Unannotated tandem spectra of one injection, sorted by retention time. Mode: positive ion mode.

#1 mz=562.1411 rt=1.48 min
{(383.0818 100), (339.0920 43), (295.1019 41), (329.1340 31), (384.0854 21), (311.1248 12), (340.0950 9), (330.1355 9), (296.1045 6), (381.0931 6), (399.1021 5), (331.1332 5), (118.0653 5), (202.0470 4), (293.1148 4), (385.0892 4), (312.1259 4), (355.0858 3), (313.1201 2), (401.0960 2), (355.1112 2), (105.0337 2)}

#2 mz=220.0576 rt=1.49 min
{(210.0435 100), (105.0350 96), (192.0326 74), (174.0227 33), (180.0340 18), (162.0204 18), (211.0461 16), (165.0653 13), (95.0485 13), (199.0307 12), (106.0373 10), (165.0220 9), (163.0073 8), (198.0405 8), (77.0406 7), (181.0152 7), (144.0111 6), (145.0867 6), (218.0159 6), (193.0385 6), (183.0347 4), (175.0262 4)}

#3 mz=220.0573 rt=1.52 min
{(210.0439 100), (105.0341 89), (192.0329 57), (174.0223 32), (162.0228 19), (180.0321 19), (95.0498 18), (163.0078 14), (198.0426 14), (181.0194 11), (199.0299 11), (106.0369 10), (165.0203 10), (211.0460 8), (77.0401 8), (145.0832 7), (183.0306 7), (193.0377 6), (144.0782 6), (214.0398 5), (165.0629 5), (196.0295 5)}

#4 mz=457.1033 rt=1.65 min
{(254.0333 100), (210.0440 53), (228.0537 46), (236.0232 41), (192.0327 37), (272.0426 28), (415.0796 26), (174.0230 17), (218.0139 16), (327.1013 15), (280.0253 14), (397.0722 12), (345.1114 11), (255.0369 11), (296.0551 10), (416.0849 8), (255.1018 6), (276.0839 5), (273.0474 5), (371.0932 5), (237.0268 4), (281.0988 4)}

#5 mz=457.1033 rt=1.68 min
{(254.0329 100), (210.0435 68), (228.0539 54), (236.0219 53), (192.0337 40), (272.0443 33), (415.0814 29), (345.1118 17), (397.0696 16), (218.0126 16), (327.1003 14), (296.0543 11), (255.0366 11), (280.0244 11), (174.0213 11), (346.1200 7), (229.0564 6), (416.0840 6), (287.1040 5), (237.0246 5), (255.1027 5), (278.0429 4)}

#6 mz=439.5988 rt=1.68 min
{(265.1154 100), (254.0333 85), (210.0426 66), (228.0535 64), (236.0232 45), (295.1018 42), (192.0330 41), (105.0337 25), (383.0848 25), (174.0238 23), (272.0431 22), (415.0857 18), (339.0938 17), (327.1016 13), (118.0651 12), (397.0697 12), (218.0116 11), (329.1330 11), (345.1104 11), (255.0377 10), (138.0909 10), (169.0581 8)}

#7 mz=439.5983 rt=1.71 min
{(265.1147 100), (254.0330 95), (210.0435 66), (228.0529 62), (192.0336 52), (236.0235 50), (295.1021 46), (272.0447 34), (383.0840 24), (174.0228 21), (339.0936 20), (218.0121 18), (415.0829 18), (329.1338 17), (105.0332 16), (235.0472 13), (327.1073 12), (311.1192 11), (397.0697 10), (255.0352 10), (270.0465 9), (118.0665 8)}

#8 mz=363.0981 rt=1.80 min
{(277.0856 100), (259.0739 62), (236.0593 37), (206.0477 23), (260.0594 20), (142.0169 17), (210.0431 16), (278.0763 15), (97.9908 15), (218.0492 14), (134.0135 14), (160.0276 13), (192.0323 10), (91.0532 10), (130.0490 9), (105.0336 9), (224.0588 9), (107.0502 9), (250.0715 8), (116.0023 8), (188.0373 8), (276.1173 7)}

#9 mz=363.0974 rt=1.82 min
{(277.0857 100), (259.0755 57), (236.0590 31), (97.9922 25), (278.0681 19), (192.0333 18), (218.0484 18), (303.0641 18), (260.0613 18), (116.0023 17), (206.0484 17), (210.0427 15), (142.0157 13), (91.0545 13), (160.0272 13), (224.0581 13), (248.0598 10), (134.0124 10), (178.0391 10), (188.0380 9), (221.0443 8), (130.0491 7)}

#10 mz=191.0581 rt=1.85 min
{(91.0546 100), (160.0275 49), (142.0176 48), (124.0072 25), (140.0018 16), (158.0138 16), (185.0230 6), (92.0587 6), (116.0028 5), (176.0231 5), (97.9912 5), (170.0486 5), (141.0325 5), (162.0549 4), (178.0168 4), (168.0151 4), (161.0389 4), (178.0375 3), (147.0465 3)}

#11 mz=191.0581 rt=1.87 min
{(91.0548 100), (160.0285 33), (142.0169 32), (124.0067 20), (158.0119 13), (140.0030 11), (178.0382 9), (176.0266 8), (97.9918 8), (185.0242 6), (112.0074 6), (119.0308 5), (162.0531 5), (69.0718 5)}

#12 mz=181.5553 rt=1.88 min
{(91.0551 100), (142.0179 60), (105.0356 55), (160.0280 38), (107.0502 26), (124.0070 25), (77.0405 15), (79.0558 12), (139.0306 11), (158.0138 11), (106.0380 10), (140.0034 10), (178.0364 9), (95.0486 9), (138.0412 8), (116.0014 4), (175.0361 4), (98.9871 4), (97.9910 4), (174.9855 4)}

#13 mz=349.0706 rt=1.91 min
{(277.0861 100), (259.0766 70), (97.9916 49), (236.0581 44), (206.0504 35), (260.0602 33), (116.0013 32), (218.0499 32), (287.1003 28), (199.0264 26), (224.0605 25), (278.0720 20), (134.0110 19), (217.0405 14), (209.0514 13), (188.0380 11), (248.0618 11), (242.0677 11), (207.0525 10), (191.0338 9), (181.0179 9), (288.1052 9)}

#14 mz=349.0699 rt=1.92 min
{(277.0855 100), (259.0770 74), (236.0593 73), (287.0999 41), (218.0467 40), (206.0484 38), (116.0006 29), (260.0605 27), (278.0715 26), (97.9910 24), (199.0260 24), (224.0581 20), (181.0169 20), (217.0376 18), (134.0121 14), (188.0375 12), (262.9868 12), (242.0722 11), (279.1181 11), (237.0584 11), (209.0490 11), (244.9799 10)}

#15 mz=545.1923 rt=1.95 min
{(277.0858 100), (259.0757 35), (255.1016 32), (273.1124 19), (287.1013 13), (237.0907 13), (130.0492 12), (344.1289 11), (545.1921 11), (278.0853 10), (301.0826 8), (321.0717 8), (337.1004 7), (322.1441 7), (457.2095 7), (256.0945 6), (340.1535 6), (260.0789 5), (312.0733 5), (303.0695 5), (373.1473 5), (309.0818 5)}

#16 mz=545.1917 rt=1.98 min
{(277.0856 100), (255.1015 34), (259.0735 31), (287.1007 25), (273.1120 24), (545.1888 17), (278.0877 14), (237.0902 12), (130.0491 9), (501.1980 9), (312.0739 9), (484.1404 8), (260.0766 8), (457.2143 8), (265.1147 8), (322.1451 8), (301.0796 8), (321.0767 6), (116.0009 6), (344.1289 6), (142.0196 6), (295.0968 6)}

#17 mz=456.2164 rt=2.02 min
{(175.0782 100), (192.1054 27), (115.0749 14), (277.0854 10), (176.0830 9), (130.0476 7), (97.0642 6), (259.0749 5), (265.1140 4), (193.1073 4), (177.0738 4), (301.0770 4), (312.0735 4), (260.0614 4), (303.0655 3), (278.0882 3), (134.0130 3), (287.1028 3), (307.0861 3), (236.0591 3), (97.9924 2), (69.0698 2)}

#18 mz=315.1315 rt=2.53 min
{(149.0592 100), (85.0293 71), (157.0853 52), (315.1360 49), (139.0750 42), (105.0339 40), (175.0960 21), (83.0878 21), (144.1024 19), (209.0458 16), (125.0225 14), (241.1078 11), (259.1182 10), (130.0661 10), (111.0798 8), (185.0744 8), (142.0309 6), (135.0450 6), (210.0479 6), (150.0629 6), (129.0966 6), (146.0574 6)}

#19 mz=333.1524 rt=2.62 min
{(333.1523 100), (149.0597 93), (105.0339 31), (154.0845 14), (155.0893 14), (130.0658 8), (250.9388 5), (85.0293 5), (247.0469 4), (150.0638 4), (229.0379 4), (258.9654 3), (240.0602 3), (261.1255 3), (133.1011 3), (222.0443 3), (147.0796 3), (275.0863 3), (194.9480 3), (232.9332 3), (203.0612 3), (176.9413 3)}

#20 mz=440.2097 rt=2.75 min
{(255.1737 100), (283.1693 53), (237.1622 30), (301.1812 25), (351.1624 24), (256.1759 20), (122.0264 15), (265.1536 14), (159.1155 13), (227.1750 9), (135.0791 8), (333.1519 8), (275.0829 8), (284.1714 7), (195.1160 7), (255.1091 7), (209.1319 7), (205.0122 6), (440.2092 6), (302.1821 6), (273.1859 6), (121.1003 6)}

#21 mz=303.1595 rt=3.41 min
{(170.0601 100), (171.0633 14), (246.0441 13), (142.0660 10), (268.2065 8), (180.1019 7), (228.0314 7), (269.1897 6), (85.0301 6), (159.0807 5), (157.1000 5), (251.1776 5), (301.0480 5), (95.0845 5), (107.0883 5), (241.0948 5), (107.0478 4), (131.0858 4), (213.1633 4), (133.0644 4), (239.0507 4), (123.0440 4)}

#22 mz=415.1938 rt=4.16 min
{(239.1619 100), (415.1934 18), (237.1452 13), (240.1643 9), (346.0594 6), (223.1724 6), (239.1223 5), (135.1180 5), (277.1628 4), (199.0208 4), (274.1428 4), (221.1513 4), (231.0902 4), (107.0864 4), (169.1021 4), (147.1174 4), (163.1450 4), (180.1022 3), (364.0698 3), (163.0754 3), (119.0863 3), (190.9868 3)}

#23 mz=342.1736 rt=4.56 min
{(85.0294 100), (199.0786 97), (181.0677 96), (283.1009 33), (342.1744 13), (144.0999 12), (155.0901 11), (200.0830 10), (129.0011 10), (182.0729 10), (105.0340 9), (201.0726 4), (86.0317 4), (284.1025 3), (163.0761 3), (133.1021 3), (183.0626 3), (119.0863 2), (129.0778 2), (145.1012 2)}

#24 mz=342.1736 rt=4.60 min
{(199.0787 100), (181.0680 81), (85.0293 53), (219.1749 23), (283.1008 19), (105.0333 14), (162.1119 13), (342.1702 12), (182.0728 11), (155.0884 10), (144.1006 9), (129.0006 8), (340.2616 7), (182.1534 7), (119.0870 5), (157.1025 5), (163.0726 5), (200.0815 5), (201.0767 5), (183.0647 4), (109.0994 4), (284.1010 4)}

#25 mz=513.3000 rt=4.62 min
{(165.0908 100), (513.2997 41), (130.0860 11), (333.2062 11), (141.0177 10), (85.0292 9), (166.0940 8), (144.1020 8), (281.2276 7), (321.2059 6), (299.2381 6), (133.1011 5), (303.1973 4), (159.1167 4), (119.0860 4), (203.1779 4), (274.1090 4), (243.1479 3), (189.1633 3), (105.0707 3), (151.1103 3), (378.2655 3)}

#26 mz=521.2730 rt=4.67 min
{(345.2396 100), (346.2453 20), (343.1872 14), (521.2710 10), (327.2279 7), (347.2525 7), (519.2194 7), (342.2666 7), (299.1174 3), (283.1908 3), (199.0199 3), (344.1928 3), (328.2345 3), (503.2647 2), (217.0277 2)}

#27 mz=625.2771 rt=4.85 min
{(622.0314 100), (583.2556 70), (233.0083 24), (623.0339 22), (584.2590 21), (541.2307 17), (251.0189 14), (414.3008 13), (463.2016 13), (565.2426 12), (209.0078 12), (523.2283 11), (481.2132 10), (190.9967 9), (540.0085 9), (505.2173 8), (293.0293 7), (381.3136 7), (214.9978 7), (275.0185 7), (453.2155 6), (437.2218 6)}

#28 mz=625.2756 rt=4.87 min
{(622.0296 100), (583.2542 54), (623.0338 26), (233.0078 24), (584.2584 21), (541.2307 15), (251.0184 14), (463.2003 14), (540.0052 13), (565.2451 13), (209.0076 11), (190.9944 10), (205.0127 9), (481.2090 9), (293.0300 9), (381.3170 8), (275.0168 8), (523.2266 8), (505.2126 7), (172.9855 7), (453.2160 6), (399.3248 6)}

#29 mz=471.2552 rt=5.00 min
{(295.2230 100), (296.2304 17), (471.2594 14), (454.2914 11), (293.2058 8), (250.9416 5)}

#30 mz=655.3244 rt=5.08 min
{(613.3017 100), (233.0069 51), (595.2912 23), (614.3018 22), (251.0180 22), (337.1054 21), (493.2476 20), (209.0072 17), (338.1067 15), (205.0070 15), (535.2576 14), (293.0305 14), (511.2561 13), (190.9951 12), (596.2948 10), (214.9947 8), (339.1162 7), (613.2288 7), (275.0165 7), (172.9892 6), (187.0035 6), (490.2774 6)}

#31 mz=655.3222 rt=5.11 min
{(613.3036 100), (233.0084 49), (595.2901 42), (251.0160 26), (614.3043 26), (338.1068 25), (571.2854 22), (337.1046 21), (493.2484 19), (275.0214 17), (553.2587 16), (190.9950 16), (465.2616 15), (511.2555 15), (494.2497 14), (596.2837 14), (205.0143 14), (214.9849 13), (293.0221 13), (653.3263 12), (467.2681 11), (572.2891 10)}

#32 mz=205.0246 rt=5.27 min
{(84.9610 100), (98.9865 49), (116.9963 32), (144.9920 31), (163.0023 23), (135.0069 19), (102.9722 19), (153.0168 15), (181.0118 9), (174.9852 6), (156.9758 5)}

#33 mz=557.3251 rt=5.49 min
{(557.3268 100), (335.2200 49), (85.0297 20), (130.0859 20), (144.1017 12), (281.1407 10), (336.2267 10), (396.3084 7), (251.1949 7), (164.0363 7), (380.2765 7), (233.1924 6), (191.1811 6), (274.1144 5), (162.1137 4)}

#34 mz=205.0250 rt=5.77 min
{(84.9610 100), (98.9868 35), (116.9969 27), (102.9712 19), (163.0028 16), (144.9925 13), (135.0081 8), (120.9820 6), (181.0120 6), (153.0197 5)}

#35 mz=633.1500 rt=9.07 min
{(337.1051 100), (633.1505 84), (226.9525 40), (158.9644 15), (338.1056 13), (520.7638 5), (362.9236 4), (390.8571 4), (362.8611 4)}

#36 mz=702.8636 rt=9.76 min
{(226.9512 100), (362.9281 22), (158.9633 20), (430.9145 8), (90.9783 5), (227.9535 4)}

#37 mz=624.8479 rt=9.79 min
{(622.0305 100), (226.9485 28), (216.9230 28), (158.9653 27), (623.0289 15), (284.9933 14), (621.4092 14), (540.0077 9), (218.9183 7), (352.8967 7), (90.9727 6), (622.4240 6), (558.0241 5)}

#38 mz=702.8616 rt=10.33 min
{(226.9503 100), (158.9638 24), (362.9258 11), (227.9538 5), (90.9764 5), (430.9138 4), (294.9419 3), (216.9251 3), (363.9330 2)}

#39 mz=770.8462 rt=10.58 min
{(226.9507 100), (362.9258 22), (158.9652 13), (430.9144 10), (90.9765 9), (294.9372 6), (227.9545 6), (265.9621 5), (498.9111 4), (363.9299 3), (456.8397 2)}

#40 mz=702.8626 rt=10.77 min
{(226.9507 100), (158.9630 25), (362.9285 15), (90.9776 10), (294.9409 8), (430.9145 6), (227.9560 4), (216.9242 3), (265.9612 2), (129.9885 2)}

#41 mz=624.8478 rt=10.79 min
{(226.9509 100), (622.0264 49), (216.9212 42), (158.9641 32), (90.9768 16), (352.8990 15), (218.9189 14), (621.4235 8), (129.9871 8), (622.4149 6), (284.9914 5), (265.9607 5), (540.0102 5), (149.0209 4), (80.9476 4)}

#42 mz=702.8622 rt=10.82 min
{(226.9508 100), (158.9635 26), (362.9253 18), (294.9418 8), (90.9765 5), (430.9173 5), (227.9549 4), (216.9207 3)}

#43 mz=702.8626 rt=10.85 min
{(226.9512 100), (158.9644 23), (362.9263 15), (90.9775 8), (227.9548 4), (294.9359 4), (430.9142 3), (163.0356 3), (129.9867 2)}

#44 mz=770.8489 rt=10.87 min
{(226.9509 100), (362.9255 23), (430.9174 10), (158.9648 8), (294.9387 6), (90.9768 4), (265.9623 3), (498.8939 3), (227.9533 2), (295.9427 2)}

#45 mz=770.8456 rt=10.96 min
{(226.9503 100), (362.9256 24), (430.9109 15), (158.9636 13), (294.9384 11), (227.9514 6), (90.9774 4), (265.9606 3), (363.9310 3), (362.8907 2)}

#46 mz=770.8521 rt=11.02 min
{(226.9507 100), (362.9265 19), (158.9641 19), (430.9123 15), (294.9385 8), (90.9778 7), (227.9530 4), (265.9599 4), (363.9255 2), (226.8873 2), (228.9593 2), (498.8939 2)}

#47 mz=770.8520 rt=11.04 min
{(226.9513 100), (362.9268 21), (158.9623 17), (430.9162 15), (294.9372 4), (265.9656 4), (90.9753 4), (498.8985 3), (227.9532 2), (363.9297 2)}

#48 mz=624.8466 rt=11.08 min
{(226.9505 100), (216.9225 67), (622.0284 50), (158.9639 47), (218.9207 18), (90.9770 16), (284.9954 14), (352.8954 11), (149.0188 9), (623.0295 8), (227.9576 8), (217.0064 6), (294.9333 5), (197.9763 5), (265.9602 5)}

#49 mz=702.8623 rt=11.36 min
{(226.9503 100), (158.9639 25), (362.9256 11), (430.9129 8), (294.9397 7), (90.9770 6), (227.9529 2)}

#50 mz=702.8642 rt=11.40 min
{(226.9511 100), (158.9639 19), (362.9252 13), (90.9777 9), (430.9155 7), (294.9403 5), (227.9546 4)}

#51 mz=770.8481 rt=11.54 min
{(226.9507 100), (362.9260 29), (158.9639 18), (430.9145 16), (294.9377 7), (227.9546 6), (90.9785 3), (498.9009 3), (363.9239 2), (265.9641 2)}

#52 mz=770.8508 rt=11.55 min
{(226.9514 100), (362.9258 20), (158.9633 17), (430.9110 12), (90.9780 6), (294.9375 5), (227.9546 4), (363.9308 3), (498.8976 2)}

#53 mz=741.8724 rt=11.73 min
{(265.9616 100), (226.9500 68), (129.9868 17), (158.9638 13), (197.9745 12), (401.9321 9), (469.9233 8), (362.9212 8), (268.9633 7), (200.9515 7), (266.9654 6), (90.9757 5), (294.9375 4), (227.9553 4)}

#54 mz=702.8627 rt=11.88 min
{(226.9506 100), (158.9629 21), (362.9283 14), (430.9145 8), (294.9386 6), (90.9775 6)}

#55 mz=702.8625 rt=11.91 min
{(226.9513 100), (158.9639 28), (362.9234 13), (90.9778 7), (294.9392 7), (430.9110 6), (227.9545 4)}

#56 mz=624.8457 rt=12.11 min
{(226.9500 100), (622.0256 74), (216.9218 47), (158.9642 45), (90.9776 20), (218.9187 17), (621.4150 15), (623.0306 12), (284.9962 10), (420.8867 10), (540.0071 9), (352.8959 8), (129.9838 8), (149.0210 7), (354.8885 6), (622.3718 5)}

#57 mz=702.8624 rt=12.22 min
{(226.9511 100), (158.9634 26), (362.9254 11), (288.9212 9), (90.9777 8), (294.9372 7), (430.9116 5), (227.9544 4), (363.9270 2)}

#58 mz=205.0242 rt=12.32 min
{(84.9601 100), (98.9867 58), (163.0028 22), (116.9964 20), (144.9912 17), (135.0071 17), (102.9716 15), (181.0130 10), (120.9804 7), (153.0167 5), (138.9911 3), (85.9633 2), (133.9694 2), (84.9394 2)}

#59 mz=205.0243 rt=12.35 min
{(84.9600 100), (98.9867 45), (163.0032 27), (144.9919 26), (116.9965 23), (102.9702 23), (135.0070 18), (181.0137 12), (120.9814 9), (153.0182 7), (135.9751 4), (116.9753 3), (81.9601 3), (133.9717 2), (174.9886 2)}

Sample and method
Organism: Homo sapiens
Mass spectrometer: impact
Preparation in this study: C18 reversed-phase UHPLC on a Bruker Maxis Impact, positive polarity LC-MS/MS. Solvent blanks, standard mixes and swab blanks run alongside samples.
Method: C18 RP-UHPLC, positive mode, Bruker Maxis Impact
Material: Urine
Clinical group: non-type 1 diabetes
Project: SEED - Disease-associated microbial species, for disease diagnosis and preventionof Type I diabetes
